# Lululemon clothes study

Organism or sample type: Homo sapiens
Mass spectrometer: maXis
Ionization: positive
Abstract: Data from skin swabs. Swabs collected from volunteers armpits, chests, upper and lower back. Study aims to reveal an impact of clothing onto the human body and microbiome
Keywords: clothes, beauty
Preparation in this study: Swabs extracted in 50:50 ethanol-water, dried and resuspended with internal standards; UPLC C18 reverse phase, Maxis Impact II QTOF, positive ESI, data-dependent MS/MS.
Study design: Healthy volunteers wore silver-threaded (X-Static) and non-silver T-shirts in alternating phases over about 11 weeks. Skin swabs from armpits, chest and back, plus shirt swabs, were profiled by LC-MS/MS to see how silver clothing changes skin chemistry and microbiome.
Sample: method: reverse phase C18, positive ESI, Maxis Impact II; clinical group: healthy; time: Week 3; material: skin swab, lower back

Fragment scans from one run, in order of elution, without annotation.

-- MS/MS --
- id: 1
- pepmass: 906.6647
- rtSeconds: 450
[87.043,51]
[99.115,56]
[131.087,58]
[133.083,100]
[135.082,47]
[143.168,53]
[177.108,98]
[180.125,47]
[190.095,75]
[433.305,51]
[490.140,47]
[550.691,47]
[577.235,51]
[580.316,51]
[667.399,47]
[735.392,47]
[809.556,96]
[823.592,91]
[867.600,51]
[889.635,55]
[893.572,49]
[903.565,73]

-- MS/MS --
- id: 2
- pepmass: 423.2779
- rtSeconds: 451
[85.104,34]
[89.060,25]
[90.062,27]
[97.101,17]
[99.051,20]
[115.108,21]
[133.101,32]
[151.105,20]
[162.982,18]
[166.086,28]
[177.114,18]
[261.217,20]
[263.177,21]
[271.113,21]
[307.173,22]
[315.239,35]
[350.182,23]
[377.316,28]
[379.221,21]
[405.356,44]
[406.344,21]
[423.283,100]

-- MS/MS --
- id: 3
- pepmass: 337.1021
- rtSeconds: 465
[151.096,26]
[222.064,13]
[253.106,17]
[321.301,18]
[335.184,27]
[335.210,16]
[337.105,100]

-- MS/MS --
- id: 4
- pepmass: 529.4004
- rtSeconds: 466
[87.047,8]
[147.113,8]
[214.170,6]
[229.057,10]
[233.074,10]
[233.171,6]
[251.168,6]
[268.154,8]
[291.182,8]
[300.688,11]
[303.221,7]
[313.270,8]
[333.232,7]
[348.170,8]
[361.271,9]
[409.341,7]
[417.272,6]
[447.278,7]
[449.393,9]
[525.384,6]
[526.831,8]
[529.407,100]

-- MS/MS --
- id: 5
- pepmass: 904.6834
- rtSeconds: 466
[115.076,16]
[115.112,37]
[118.096,15]
[173.124,14]
[173.153,12]
[176.138,15]
[231.198,25]
[243.115,14]
[245.219,12]
[273.236,17]
[289.204,13]
[289.245,18]
[297.290,15]
[309.222,13]
[406.309,16]
[407.293,19]
[417.256,14]
[505.200,12]
[603.518,14]
[682.377,12]
[901.203,12]
[904.692,100]

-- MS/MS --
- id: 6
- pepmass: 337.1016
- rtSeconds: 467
[195.067,13]
[243.001,12]
[319.167,7]
[321.244,14]
[335.178,11]
[337.105,100]

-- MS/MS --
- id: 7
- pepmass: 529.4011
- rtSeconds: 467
[89.064,14]
[95.088,16]
[99.079,10]
[109.099,11]
[147.120,10]
[163.052,10]
[171.103,8]
[173.057,10]
[177.091,16]
[197.083,17]
[219.160,14]
[259.104,8]
[261.112,14]
[263.030,18]
[300.296,8]
[375.185,10]
[425.326,10]
[449.378,18]
[481.258,12]
[511.348,8]
[513.778,17]
[529.408,100]

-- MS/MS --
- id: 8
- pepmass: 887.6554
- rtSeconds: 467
[101.097,42]
[115.110,36]
[117.092,24]
[173.155,100]
[174.156,22]
[191.168,27]
[231.195,58]
[249.207,20]
[250.216,24]
[291.217,36]
[324.246,22]
[405.271,19]
[407.314,19]
[507.353,23]
[609.385,22]
[770.372,19]
[777.064,21]
[829.458,21]
[883.632,23]
[884.631,22]
[885.539,19]
[885.656,25]

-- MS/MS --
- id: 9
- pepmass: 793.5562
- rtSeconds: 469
[133.087,11]
[187.111,4]
[204.154,4]
[235.207,4]
[319.230,4]
[321.401,7]
[381.351,5]
[382.405,4]
[416.273,5]
[449.336,3]
[479.093,4]
[525.344,3]
[573.300,4]
[589.139,4]
[631.753,3]
[647.745,4]
[774.861,3]
[777.951,4]
[789.497,4]
[789.611,6]
[790.539,4]
[793.564,100]

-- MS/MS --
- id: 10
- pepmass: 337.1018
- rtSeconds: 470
[111.067,4]
[117.958,12]
[151.091,8]
[152.994,7]
[219.873,10]
[236.877,5]
[248.875,8]
[256.252,7]
[273.179,10]
[292.147,7]
[319.219,7]
[334.174,4]
[335.216,7]
[337.102,100]

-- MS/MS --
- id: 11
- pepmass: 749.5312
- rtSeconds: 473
[87.045,31]
[111.119,33]
[117.092,23]
[185.073,25]
[343.318,24]
[403.759,27]
[447.294,26]
[471.373,29]
[525.342,27]
[583.890,21]
[585.060,22]
[587.249,26]
[601.098,23]
[612.912,27]
[613.410,26]
[613.923,25]
[630.430,23]
[679.452,38]
[712.345,31]
[747.470,27]
[747.529,25]
[749.534,100]

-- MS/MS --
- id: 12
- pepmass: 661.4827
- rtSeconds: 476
[75.042,13]
[87.045,12]
[118.098,15]
[173.153,11]
[224.167,16]
[245.184,17]
[331.739,13]
[350.205,11]
[368.249,12]
[400.321,11]
[445.275,12]
[466.805,15]
[487.343,11]
[488.333,12]
[501.317,13]
[541.411,16]
[561.336,12]
[565.377,11]
[603.390,11]
[641.282,14]
[643.937,11]
[661.483,100]

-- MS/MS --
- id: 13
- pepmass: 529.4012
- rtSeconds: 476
[133.087,8]
[201.163,7]
[237.116,8]
[239.150,6]
[288.148,5]
[323.148,9]
[328.815,5]
[369.733,6]
[372.023,5]
[409.219,9]
[447.408,4]
[449.347,9]
[449.380,15]
[450.391,4]
[463.305,5]
[488.989,7]
[507.498,5]
[509.438,6]
[520.628,3]
[526.401,6]
[526.548,5]
[529.406,100]

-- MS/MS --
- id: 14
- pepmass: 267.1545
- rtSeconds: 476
[120.080,20]
[205.122,24]
[213.125,10]
[235.090,17]
[249.141,19]
[262.793,5]
[267.157,100]

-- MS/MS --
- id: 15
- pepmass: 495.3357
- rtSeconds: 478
[81.022,10]
[97.102,10]
[115.075,8]
[115.113,18]
[173.152,17]
[173.177,10]
[174.148,7]
[175.137,8]
[177.112,10]
[215.133,11]
[231.189,8]
[233.082,9]
[249.173,10]
[273.179,7]
[283.183,10]
[314.197,8]
[429.271,10]
[446.246,9]
[478.425,11]
[484.849,8]
[493.411,8]
[495.338,100]

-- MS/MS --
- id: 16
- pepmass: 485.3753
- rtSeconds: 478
[81.033,6]
[115.090,6]
[115.113,16]
[115.150,6]
[117.093,12]
[173.155,13]
[174.147,5]
[176.140,8]
[178.097,5]
[214.156,7]
[231.198,6]
[232.196,5]
[235.192,5]
[249.211,6]
[307.188,5]
[309.245,5]
[405.446,5]
[429.272,6]
[432.398,5]
[482.527,5]
[483.332,6]
[485.382,100]

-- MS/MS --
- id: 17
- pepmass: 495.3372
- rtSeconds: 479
[101.097,10]
[101.974,6]
[115.100,9]
[115.115,17]
[173.152,11]
[184.887,5]
[189.146,9]
[231.176,9]
[231.198,8]
[235.182,8]
[242.858,5]
[249.202,7]
[256.268,8]
[267.157,8]
[273.168,6]
[328.816,5]
[369.264,5]
[427.282,6]
[442.205,7]
[447.308,9]
[454.340,6]
[495.340,100]

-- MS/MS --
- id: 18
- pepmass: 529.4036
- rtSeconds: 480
[87.040,18]
[101.049,21]
[118.092,16]
[146.920,12]
[151.152,10]
[155.177,14]
[218.079,14]
[252.135,10]
[267.258,8]
[317.209,11]
[363.136,4]
[447.144,5]
[449.377,15]
[475.873,9]
[481.241,6]
[495.867,17]
[509.422,13]
[526.445,15]
[526.989,8]
[527.341,13]
[527.409,7]
[529.409,100]

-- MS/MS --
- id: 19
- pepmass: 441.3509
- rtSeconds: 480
[125.095,12]
[151.096,8]
[184.890,13]
[319.259,9]
[350.300,14]
[352.723,15]
[362.340,13]
[369.812,13]
[412.240,5]
[421.094,17]
[424.459,11]
[431.107,12]
[435.248,5]
[439.471,10]
[441.355,100]

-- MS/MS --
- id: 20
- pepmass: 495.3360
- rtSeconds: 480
[97.101,48]
[115.111,100]
[117.092,48]
[173.117,45]
[173.150,95]
[176.131,45]
[178.121,50]
[193.144,45]
[266.260,52]
[267.265,43]
[270.308,45]
[272.197,45]
[283.177,43]
[343.228,52]
[344.990,32]
[364.192,46]
[369.253,46]
[373.013,34]
[421.220,38]
[429.279,59]
[437.124,41]
[449.409,36]

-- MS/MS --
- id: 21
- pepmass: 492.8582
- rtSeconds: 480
[81.032,91]
[101.083,66]
[115.076,75]
[115.113,100]
[133.090,69]
[159.086,91]
[165.090,69]
[173.153,78]
[233.174,66]
[291.216,75]
[313.196,84]
[363.167,91]
[369.268,78]
[371.228,88]
[371.679,66]
[405.222,91]
[423.332,69]
[427.320,97]
[431.054,88]
[445.272,66]
[475.270,72]

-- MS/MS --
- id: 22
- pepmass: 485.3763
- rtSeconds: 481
[81.031,9]
[115.110,7]
[116.118,10]
[136.100,11]
[173.151,24]
[176.141,8]
[191.032,7]
[195.788,6]
[198.946,8]
[231.208,12]
[249.202,8]
[290.239,8]
[291.216,8]
[342.718,8]
[365.294,7]
[405.362,8]
[423.319,10]
[445.291,9]
[464.361,6]
[483.418,12]
[483.501,7]
[485.382,100]

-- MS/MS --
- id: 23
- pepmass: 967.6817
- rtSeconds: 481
[173.151,7]
[250.212,7]
[291.212,10]
[325.225,8]
[405.314,6]
[441.330,7]
[463.083,8]
[602.423,7]
[617.433,6]
[640.018,8]
[675.481,7]
[737.509,9]
[823.553,7]
[849.582,7]
[853.574,6]
[867.608,10]
[876.740,9]
[909.556,6]
[961.515,6]
[963.737,20]
[966.096,8]
[967.691,100]

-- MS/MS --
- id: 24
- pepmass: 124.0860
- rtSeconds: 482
[123.968,22]
[124.039,22]
[124.087,100]

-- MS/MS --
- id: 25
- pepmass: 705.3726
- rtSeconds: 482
[86.104,15]
[101.095,14]
[115.078,15]
[131.026,13]
[171.176,12]
[173.149,14]
[177.088,13]
[184.070,14]
[232.123,16]
[244.166,19]
[283.117,14]
[315.205,14]
[340.929,13]
[351.732,14]
[365.150,20]
[367.267,15]
[394.898,13]
[462.334,15]
[585.431,15]
[605.438,14]
[688.650,14]
[705.380,100]

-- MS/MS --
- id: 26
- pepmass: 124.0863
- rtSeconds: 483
[123.092,21]
[123.965,18]
[124.086,100]
[124.127,15]

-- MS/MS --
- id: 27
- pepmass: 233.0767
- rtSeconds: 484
[162.092,25]
[221.065,10]
[233.079,100]

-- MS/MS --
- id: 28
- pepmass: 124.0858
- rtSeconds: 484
[105.950,34]
[124.087,100]

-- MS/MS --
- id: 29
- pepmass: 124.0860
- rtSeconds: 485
[123.091,23]
[123.943,21]
[123.965,19]
[124.087,100]

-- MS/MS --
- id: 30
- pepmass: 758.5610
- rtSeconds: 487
[183.104,18]
[184.072,100]
[184.110,15]
[201.109,25]
[269.253,21]
[282.135,17]
[316.861,16]
[338.106,15]
[384.983,16]
[419.108,16]
[431.077,18]
[441.275,16]
[445.275,16]
[450.201,20]
[487.010,20]
[523.395,15]
[575.502,27]
[577.536,25]
[582.890,19]
[620.722,22]
[757.023,18]
[758.564,28]

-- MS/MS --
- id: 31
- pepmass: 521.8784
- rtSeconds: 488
[81.023,21]
[97.095,21]
[103.079,23]
[115.112,79]
[115.972,21]
[117.092,47]
[173.152,100]
[174.156,32]
[175.130,25]
[191.156,20]
[191.933,22]
[214.155,28]
[234.148,20]
[243.127,24]
[243.180,23]
[272.191,44]
[285.127,21]
[289.245,25]
[328.270,33]
[488.311,27]
[513.366,45]
[513.867,25]

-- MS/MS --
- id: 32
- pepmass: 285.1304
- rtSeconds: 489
[113.060,25]
[123.086,22]
[202.858,23]
[233.898,17]
[240.232,27]
[251.909,15]
[261.977,18]
[263.931,13]
[283.146,21]
[285.128,100]

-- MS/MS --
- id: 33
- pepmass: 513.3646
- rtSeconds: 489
[81.033,23]
[101.097,39]
[107.970,21]
[111.117,21]
[115.111,77]
[117.091,93]
[135.103,22]
[173.153,100]
[174.158,37]
[175.133,59]
[176.151,21]
[231.196,34]
[233.173,51]
[292.223,21]
[309.274,26]
[313.200,21]
[387.288,23]
[429.279,27]
[445.327,23]
[480.382,23]
[488.223,21]
[511.412,29]

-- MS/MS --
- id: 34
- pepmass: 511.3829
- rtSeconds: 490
[81.032,16]
[87.040,12]
[101.095,24]
[115.110,48]
[117.091,37]
[118.094,11]
[119.103,12]
[122.070,13]
[173.154,100]
[175.132,44]
[214.156,10]
[231.193,25]
[233.175,38]
[294.234,11]
[301.213,11]
[309.257,12]
[326.336,10]
[347.238,11]
[349.254,13]
[425.308,13]
[503.309,12]
[508.442,11]

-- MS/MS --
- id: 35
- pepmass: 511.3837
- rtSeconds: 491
[81.031,17]
[99.078,18]
[101.094,18]
[115.112,54]
[116.111,21]
[117.093,65]
[173.152,100]
[174.156,29]
[175.130,49]
[231.190,22]
[231.253,17]
[233.176,40]
[234.181,22]
[249.205,15]
[255.191,20]
[272.696,21]
[366.292,17]
[406.320,17]
[445.233,15]
[465.378,15]
[482.345,16]
[508.568,17]

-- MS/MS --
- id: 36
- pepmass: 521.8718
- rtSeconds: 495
[81.031,72]
[89.062,86]
[115.110,79]
[116.112,79]
[173.155,90]
[195.131,59]
[226.949,83]
[231.199,97]
[248.050,76]
[270.312,52]
[298.355,90]
[312.094,55]
[319.811,100]
[351.209,52]
[352.677,59]
[398.328,100]
[404.108,72]
[441.345,100]
[470.765,66]
[484.220,55]
[496.781,59]
[518.814,52]

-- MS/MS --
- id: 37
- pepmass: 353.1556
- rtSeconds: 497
[75.878,11]
[95.012,19]
[127.084,15]
[194.005,4]
[273.222,17]
[278.182,15]
[324.041,16]
[329.176,20]
[330.823,19]
[331.306,27]
[332.324,14]
[351.209,15]
[353.156,100]

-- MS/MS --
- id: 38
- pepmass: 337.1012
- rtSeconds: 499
[170.042,10]
[187.177,2]
[201.166,9]
[227.168,11]
[263.734,6]
[265.192,9]
[330.896,6]
[331.298,6]
[335.188,12]
[337.103,100]

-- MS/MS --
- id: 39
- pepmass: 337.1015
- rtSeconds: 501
[133.088,14]
[151.096,13]
[251.121,13]
[279.267,10]
[318.819,14]
[319.196,15]
[335.221,17]
[337.104,100]

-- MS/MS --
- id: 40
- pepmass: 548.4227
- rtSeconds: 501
[101.090,24]
[115.111,54]
[116.114,29]
[117.090,36]
[159.114,22]
[173.154,100]
[174.158,54]
[214.147,24]
[231.195,22]
[233.174,33]
[243.170,55]
[255.157,25]
[272.199,35]
[289.241,36]
[291.227,24]
[298.346,45]
[359.250,24]
[369.249,24]
[505.348,28]
[539.911,35]
[542.383,22]
[545.358,22]

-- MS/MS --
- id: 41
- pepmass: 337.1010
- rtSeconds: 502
[160.083,65]
[184.165,81]
[195.928,100]
[223.885,77]
[226.224,61]
[288.068,71]
[288.170,81]
[319.192,84]
[321.318,48]
[322.317,45]
[333.074,39]

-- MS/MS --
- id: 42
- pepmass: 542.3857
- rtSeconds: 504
[81.033,55]
[101.099,22]
[115.072,26]
[115.113,100]
[117.092,76]
[133.090,26]
[159.129,26]
[163.032,23]
[173.097,23]
[173.152,71]
[173.201,22]
[174.154,25]
[175.132,34]
[177.155,24]
[231.197,35]
[233.075,22]
[233.138,24]
[233.180,33]
[261.186,27]
[289.236,24]
[345.005,24]
[487.322,26]

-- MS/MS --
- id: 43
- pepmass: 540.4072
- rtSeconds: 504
[81.031,21]
[101.094,28]
[115.111,46]
[117.092,44]
[157.123,17]
[173.156,100]
[175.137,45]
[184.885,25]
[231.195,18]
[233.169,36]
[234.164,20]
[249.209,16]
[261.205,22]
[272.197,23]
[273.204,17]
[291.215,27]
[337.103,23]
[349.219,16]
[353.221,17]
[407.298,30]
[429.340,16]
[527.987,24]

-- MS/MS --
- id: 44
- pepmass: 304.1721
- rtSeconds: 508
[92.060,27]
[113.062,100]
[150.952,10]
[152.045,20]
[183.997,9]
[217.885,12]
[218.014,14]
[235.895,18]
[251.199,14]
[259.065,22]
[261.897,20]
[262.887,22]
[263.896,26]
[267.193,18]
[279.910,20]
[286.815,15]
[287.129,13]

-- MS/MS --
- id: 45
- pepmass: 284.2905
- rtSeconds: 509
[167.099,20]
[183.134,23]
[202.865,21]
[239.235,17]
[243.100,17]
[243.895,36]
[253.896,5]
[262.891,23]
[263.899,28]
[266.214,24]
[266.286,11]
[267.291,17]
[279.924,24]
[284.294,100]

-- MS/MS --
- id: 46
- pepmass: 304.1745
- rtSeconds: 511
[99.083,16]
[113.042,18]
[113.060,100]
[115.951,19]
[145.024,12]
[204.860,13]
[220.861,12]
[222.863,16]
[228.894,8]
[265.886,11]
[279.909,16]
[281.895,14]
[285.918,9]

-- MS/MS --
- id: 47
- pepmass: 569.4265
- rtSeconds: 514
[81.030,19]
[115.075,24]
[115.112,81]
[117.090,57]
[118.095,17]
[159.139,16]
[173.154,100]
[175.113,15]
[175.137,28]
[231.197,26]
[233.178,51]
[243.174,13]
[249.209,26]
[251.189,16]
[291.210,17]
[300.292,27]
[349.254,19]
[368.288,16]
[369.263,16]
[425.319,14]
[487.321,18]
[566.592,15]

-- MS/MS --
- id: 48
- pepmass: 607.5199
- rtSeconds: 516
[79.045,11]
[90.065,10]
[109.893,9]
[115.114,15]
[117.088,23]
[140.069,9]
[228.204,9]
[255.164,9]
[255.255,9]
[272.200,9]
[283.262,24]
[284.268,9]
[300.139,10]
[311.271,8]
[347.279,8]
[365.127,9]
[371.072,10]
[388.712,11]
[429.190,9]
[528.919,10]
[543.337,11]
[607.526,100]

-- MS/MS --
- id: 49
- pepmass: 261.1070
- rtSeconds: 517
[107.084,100]

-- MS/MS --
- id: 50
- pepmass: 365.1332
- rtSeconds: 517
[87.045,21]
[117.088,16]
[147.052,12]
[177.001,4]
[199.005,19]
[207.095,19]
[215.177,20]
[233.077,23]
[331.181,13]
[349.200,14]
[363.208,19]
[365.135,100]

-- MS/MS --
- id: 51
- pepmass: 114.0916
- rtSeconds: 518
[114.091,100]

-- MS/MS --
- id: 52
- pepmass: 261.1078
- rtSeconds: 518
[114.069,14]
[165.092,13]
[191.886,14]
[220.905,15]
[238.056,15]
[243.165,19]
[261.110,100]

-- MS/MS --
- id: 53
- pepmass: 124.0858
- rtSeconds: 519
[122.965,5]
[123.089,13]
[124.086,100]
[124.223,4]
[124.400,4]

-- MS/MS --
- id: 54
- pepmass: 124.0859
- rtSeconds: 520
[91.358,17]
[124.088,100]

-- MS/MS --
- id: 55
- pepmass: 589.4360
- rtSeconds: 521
[101.102,24]
[103.075,24]
[115.111,38]
[117.091,47]
[173.120,21]
[173.152,39]
[175.109,19]
[175.131,17]
[176.139,22]
[177.112,21]
[233.179,100]
[261.111,21]
[291.192,20]
[291.220,17]
[314.925,20]
[349.256,19]
[465.340,20]
[581.867,23]
[586.525,19]
[587.316,30]
[587.376,22]
[587.543,51]

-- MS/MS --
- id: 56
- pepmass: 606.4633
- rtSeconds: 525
[81.030,18]
[87.047,19]
[115.111,100]
[116.116,19]
[117.092,18]
[173.152,88]
[174.158,30]
[175.131,20]
[212.123,21]
[214.115,19]
[214.152,56]
[233.173,35]
[249.202,24]
[269.715,19]
[283.262,28]
[311.297,28]
[347.262,20]
[441.305,19]
[525.457,20]
[529.406,36]
[597.953,23]
[600.426,35]

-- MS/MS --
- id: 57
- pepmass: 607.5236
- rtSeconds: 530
[80.994,9]
[112.089,8]
[115.073,10]
[118.092,9]
[159.136,8]
[173.156,9]
[175.132,12]
[215.162,12]
[243.128,10]
[255.141,9]
[261.114,11]
[283.262,20]
[284.259,9]
[311.260,8]
[312.312,8]
[331.178,8]
[331.247,8]
[337.133,13]
[432.269,9]
[505.335,8]
[505.366,9]
[607.524,100]

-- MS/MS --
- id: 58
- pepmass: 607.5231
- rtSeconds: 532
[103.039,8]
[118.099,7]
[173.151,8]
[175.130,7]
[177.112,10]
[204.085,8]
[249.073,8]
[283.262,17]
[284.225,8]
[309.131,9]
[311.290,7]
[334.222,8]
[365.130,9]
[383.231,10]
[502.322,9]
[529.416,8]
[530.411,8]
[554.375,8]
[600.928,8]
[603.489,7]
[604.918,8]
[607.524,100]

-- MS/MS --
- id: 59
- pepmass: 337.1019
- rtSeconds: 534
[277.133,8]
[288.960,5]
[291.208,12]
[317.201,9]
[319.194,10]
[319.284,20]
[335.182,15]
[337.104,100]

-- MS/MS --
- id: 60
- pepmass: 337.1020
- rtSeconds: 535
[98.104,3]
[123.122,4]
[151.071,7]
[181.201,6]
[195.122,3]
[236.032,5]
[299.835,5]
[313.128,6]
[319.084,4]
[319.109,5]
[335.227,3]
[337.102,100]

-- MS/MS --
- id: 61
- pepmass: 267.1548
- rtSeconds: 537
[80.951,11]
[194.030,14]
[247.873,8]
[249.145,5]
[251.195,10]
[265.139,8]
[267.157,100]

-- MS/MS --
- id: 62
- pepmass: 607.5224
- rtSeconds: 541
[117.112,5]
[171.100,6]
[176.133,5]
[177.120,6]
[203.114,5]
[227.231,6]
[233.174,6]
[256.207,5]
[267.169,12]
[268.157,7]
[283.260,10]
[285.006,5]
[311.285,9]
[343.009,6]
[343.327,6]
[349.260,6]
[355.086,6]
[369.417,6]
[604.737,5]
[605.365,5]
[605.413,8]
[607.525,100]

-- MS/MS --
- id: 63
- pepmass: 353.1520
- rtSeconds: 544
[101.065,100]
[157.951,72]
[232.767,56]
[252.116,48]
[337.127,40]
[350.337,80]
[351.210,80]
